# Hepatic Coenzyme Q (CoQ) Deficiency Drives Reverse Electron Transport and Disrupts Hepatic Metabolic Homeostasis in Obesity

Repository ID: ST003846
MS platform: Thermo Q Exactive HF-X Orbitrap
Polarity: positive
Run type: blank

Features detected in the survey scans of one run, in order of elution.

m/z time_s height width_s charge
216.056 218 1.1e4 17 -
277.943 218 8.6e3 10 -
319.136 219 1.6e4 7 -
269.884 219 1.5e4 80 -
234.912 219 1.3e4 20 -
182.975 219 1.2e4 22 -
141.139 219 1.1e4 8 -
204.994 219 1.1e4 36 -
526.936 220 1.5e4 55 -
104.071 220 9.6e3 8 -
150.128 220 8.7e3 19 -
229.034 222 1.1e4 15 -
350.839 222 9.8e3 11 -
153.139 222 9.0e3 11 -
221.967 223 1.0e4 35 -
275.110 225 2.9e4 8 -
282.950 226 1.6e4 39 -
379.847 226 9.9e3 11 -
298.953 227 1.9e4 44 -
144.951 227 1.8e4 19 -
157.029 227 9.1e3 8 -
182.025 228 2.0e4 15 -
138.092 228 1.1e4 31 -
115.087 228 1.0e4 23 -
314.968 231 1.4e4 13 -
175.001 231 1.3e4 39 -
516.816 231 1.3e4 37 -
101.108 231 1.3e4 14 -
187.945 231 9.7e3 8 -
303.969 231 8.5e3 24 -
245.100 231 8.2e3 14 -
384.977 233 3.0e4 88 -
292.960 233 2.3e4 81 -
462.959 233 1.8e4 50 -
241.156 233 1.7e4 114 -
182.983 233 1.5e4 44 -
83.086 233 1.2e4 22 -
532.847 233 9.4e3 11 -
236.945 233 8.5e3 20 -
351.002 234 2.4e4 22 -
263.977 234 2.4e4 41 -
276.890 234 1.7e4 82 -
106.958 234 1.6e4 90 -
356.978 234 1.6e4 16 -
418.847 234 1.6e4 77 -
222.967 234 1.5e4 44 -
363.955 234 1.2e4 18 -
72.082 234 1.1e4 7 -
302.145 234 7.7e3 19 -
154.977 235 1.0e4 14 -
139.942 235 8.3e3 19 -
182.026 237 2.2e4 12 -
217.163 237 2.1e4 44 -
218.896 237 1.5e4 44 -
338.945 237 1.4e4 46 -
159.008 237 1.0e4 23 -
173.120 237 9.5e3 23 -
474.805 238 1.4e4 33 -
189.997 238 1.2e4 19 -
111.040 238 1.1e4 13 -
142.998 238 1.1e4 21 -
114.114 238 9.4e3 97 -
337.143 238 8.6e3 20 -
392.907 240 3.1e4 88 -
304.970 240 2.9e4 58 -
450.844 240 2.2e4 90 -
468.894 240 1.8e4 84 -
236.910 240 1.2e4 18 -
425.287 241 1.4e4 72 -
229.236 241 1.0e4 32 -
345.980 241 1.0e4 10 -
295.098 241 9.2e3 13 -
432.900 243 1.4e4 74 -
261.054 243 1.0e4 30 -
232.170 244 1.7e4 113 -
170.097 244 1.4e4 116 -
112.087 244 1.1e4 12 -
426.883 246 2.4e4 89 -
322.134 246 1.5e4 91 -
160.009 246 1.1e4 12 -
480.848 246 1.1e4 23 -
152.127 246 1.0e4 55 -
372.231 246 1.0e4 32 -
102.034 247 1.8e4 84 -
196.885 247 1.1e4 10 -
187.058 249 2.0e4 6 -
217.047 249 1.9e4 58 -
182.025 249 1.5e4 10 -
173.037 249 1.1e4 54 -
140.033 249 9.6e3 12 -
215.089 249 8.8e3 9 -
92.038 250 1.5e4 69 -
365.872 251 1.1e4 39 -
131.163 251 1.0e4 33 -
201.073 251 9.4e3 9 -
206.118 253 2.3e4 45 -
229.034 253 2.0e4 32 -
231.084 253 1.6e4 24 -
133.076 253 1.3e4 35 -
207.149 253 1.2e4 71 -
